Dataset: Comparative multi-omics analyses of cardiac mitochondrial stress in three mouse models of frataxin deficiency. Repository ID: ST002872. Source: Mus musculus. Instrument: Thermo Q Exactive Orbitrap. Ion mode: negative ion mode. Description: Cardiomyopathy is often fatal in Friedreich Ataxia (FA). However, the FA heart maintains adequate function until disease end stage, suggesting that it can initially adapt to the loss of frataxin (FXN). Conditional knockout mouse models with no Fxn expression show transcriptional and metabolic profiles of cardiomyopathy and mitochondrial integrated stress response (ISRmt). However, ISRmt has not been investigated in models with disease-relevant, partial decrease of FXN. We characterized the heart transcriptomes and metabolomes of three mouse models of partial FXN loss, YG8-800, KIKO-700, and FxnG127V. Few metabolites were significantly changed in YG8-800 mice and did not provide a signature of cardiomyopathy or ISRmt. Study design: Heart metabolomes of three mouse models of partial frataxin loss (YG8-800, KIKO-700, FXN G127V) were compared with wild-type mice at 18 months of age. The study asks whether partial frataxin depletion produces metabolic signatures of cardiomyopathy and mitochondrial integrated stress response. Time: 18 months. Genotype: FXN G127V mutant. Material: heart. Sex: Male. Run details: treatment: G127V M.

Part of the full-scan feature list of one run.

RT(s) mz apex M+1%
567 136.991 1.3e4 -
568 420.145 2.2e4 -
568 111.028 1.5e4 -
568 107.025 1.5e4 -
568 172.025 1.2e4 -
570 76.012 2.4e4 -
570 181.009 2.4e4 -
570 383.114 2.3e4 -
570 301.980 2.1e4 -
570 72.009 1.3e4 -
570 146.012 1.3e4 -
571 447.034 2.4e4 -
571 143.054 1.3e4 -
571 366.033 1.3e4 -
571 243.062 1.2e4 -
571 118.030 1.2e4 -
572 89.027 1.2e5 -
572 175.072 2.3e4 -
572 235.953 2.2e4 -
572 177.048 2.1e4 -
572 172.958 1.8e4 -
572 138.039 1.4e4 -
572 197.057 1.3e4 -
572 140.072 1.3e4 -
572 144.992 1.2e4 -
574 89.002 5.5e4 -
574 128.040 2.1e4 -
574 138.028 1.4e4 -
574 257.055 1.4e4 -
574 170.082 1.3e4 -
575 152.996 7.8e4 -
575 183.024 1.9e4 -
575 125.001 1.7e4 -
575 196.029 1.5e4 -
575 217.014 1.3e4 -
575 244.985 1.3e4 -
576 164.039 7.7e4 -
576 208.934 2.6e4 -
576 286.003 1.4e4 -
578 116.928 8.0e4 -
578 194.906 2.8e4 -
578 136.891 2.5e4 -
579 305.023 3.4e4 -
579 154.993 1.2e4 -
580 89.027 1.1e5 -
580 223.020 1.1e5 -
580 784.149 1.0e5 34
580 146.082 2.6e4 -
580 246.981 2.2e4 -
580 178.973 1.8e4 -
580 198.975 1.6e4 -
580 191.010 1.3e4 -
580 250.145 1.2e4 -
580 215.043 1.1e4 -
581 134.895 8.5e4 -
581 261.059 1.8e4 -
581 284.267 1.8e4 -
581 181.050 1.7e4 -
581 175.051 1.4e4 -
583 192.023 5.0e4 -
583 275.054 3.1e4 -
583 302.073 2.7e4 -
583 202.029 2.7e4 -
583 391.571 2.3e4 -
583 321.067 2.2e4 -
583 321.080 1.8e4 -
583 156.001 1.7e4 -
584 89.003 4.2e4 -
584 149.010 2.5e4 -
584 198.077 1.4e4 -
584 287.065 1.3e4 -
585 294.069 5.7e4 -
585 370.054 3.3e4 -
585 228.030 2.1e4 -
585 269.088 1.8e4 -
585 177.034 1.7e4 -
585 294.083 1.7e4 -
585 162.049 1.7e4 -
585 119.031 1.6e4 -
587 348.087 8.8e4 -
587 190.018 4.1e4 -
587 163.061 3.2e4 -
587 192.051 3.0e4 -
587 213.068 2.6e4 -
587 203.104 2.6e4 -
587 148.015 2.4e4 -
587 319.091 2.3e4 -
587 308.099 1.6e4 -
587 199.097 1.5e4 -
587 192.103 1.5e4 -
588 215.039 1.3e5 -
588 211.040 7.8e4 -
588 274.177 6.9e4 -
588 292.072 5.9e4 -
588 436.164 5.8e4 -
588 152.044 4.9e4 -
588 343.122 4.6e4 -
588 454.240 3.0e4 -
588 211.084 2.5e4 -
588 540.216 2.4e4 -
588 133.041 1.8e4 -
589 676.321 3.6e4 -
589 293.068 2.9e4 -
589 125.900 2.8e4 -
589 308.116 2.4e4 -
589 160.040 1.9e4 -
589 216.087 1.6e4 -
589 162.056 1.5e4 -
590 124.999 6.9e4 -
590 285.083 5.3e4 -
590 194.046 2.2e4 -
590 188.035 1.8e4 -
590 160.025 1.7e4 -
590 173.118 1.4e4 -
591 545.253 3.4e4 -
591 162.041 2.7e4 -
591 302.101 2.7e4 -
591 419.178 2.3e4 -
591 119.039 2.1e4 -
591 169.025 1.7e4 -
593 430.147 7.0e4 -
593 181.062 2.5e4 -
593 113.989 2.5e4 -
593 166.062 2.3e4 -
594 302.055 1.3e5 -
594 288.051 1.1e5 -
594 189.088 6.2e4 -
594 690.316 6.0e4 -
594 649.303 5.0e4 -
594 321.130 3.7e4 -
594 586.095 3.3e4 -
594 128.040 2.1e4 -
594 97.029 2.0e4 -
594 119.025 2.0e4 -
594 130.045 2.0e4 -
594 205.025 1.7e4 -
595 130.022 1.1e5 -
595 206.030 9.7e4 -
595 130.070 6.7e4 -
595 190.072 6.1e4 -
595 359.099 6.0e4 -
595 130.072 3.5e4 -
595 189.040 3.5e4 -
595 169.062 3.1e4 -
595 134.036 2.8e4 -
595 202.072 2.4e4 -
595 265.104 2.4e4 -
595 138.028 1.8e4 -
595 254.034 1.7e4 -
596 130.069 1.0e5 -
596 228.064 9.0e4 -
596 131.054 7.8e4 -
596 272.074 7.6e4 -
596 208.040 5.3e4 -
596 262.128 4.4e4 -
596 112.047 4.1e4 -
596 97.028 3.4e4 -
596 524.273 3.3e4 -
596 112.048 3.2e4 -
596 291.027 3.1e4 -
596 299.087 3.0e4 -
596 112.023 2.9e4 -
596 141.980 2.8e4 -
596 159.102 2.2e4 -
596 304.079 1.5e4 -
597 300.039 6.4e4 -
597 414.170 5.9e4 -
597 311.110 5.4e4 -
597 299.105 3.8e4 -
597 161.056 3.1e4 -
597 200.056 2.4e4 -
597 187.061 2.3e4 -
597 132.038 2.1e4 -
597 220.094 1.9e4 -
597 196.025 1.6e4 -
597 144.045 1.5e4 -
599 916.478 9.7e4 34
599 168.036 8.9e4 -
599 138.056 3.2e4 -
599 378.104 1.7e4 -
599 414.183 1.2e4 -
600 297.108 1.1e5 -
600 159.066 1.1e5 -
600 103.004 6.0e4 -
600 134.025 3.7e4 -
600 165.067 3.0e4 -
600 196.061 2.4e4 -
600 172.098 2.4e4 -
600 121.004 1.9e4 -
601 145.062 1.0e5 -
601 112.047 8.7e4 -
601 229.084 6.9e4 -
601 559.246 3.2e4 -
601 125.046 3.2e4 -
601 341.150 2.7e4 -
601 114.002 2.5e4 -
601 283.068 2.0e4 -
601 229.094 1.9e4 -
602 138.031 5.8e4 -
602 174.041 4.7e4 -
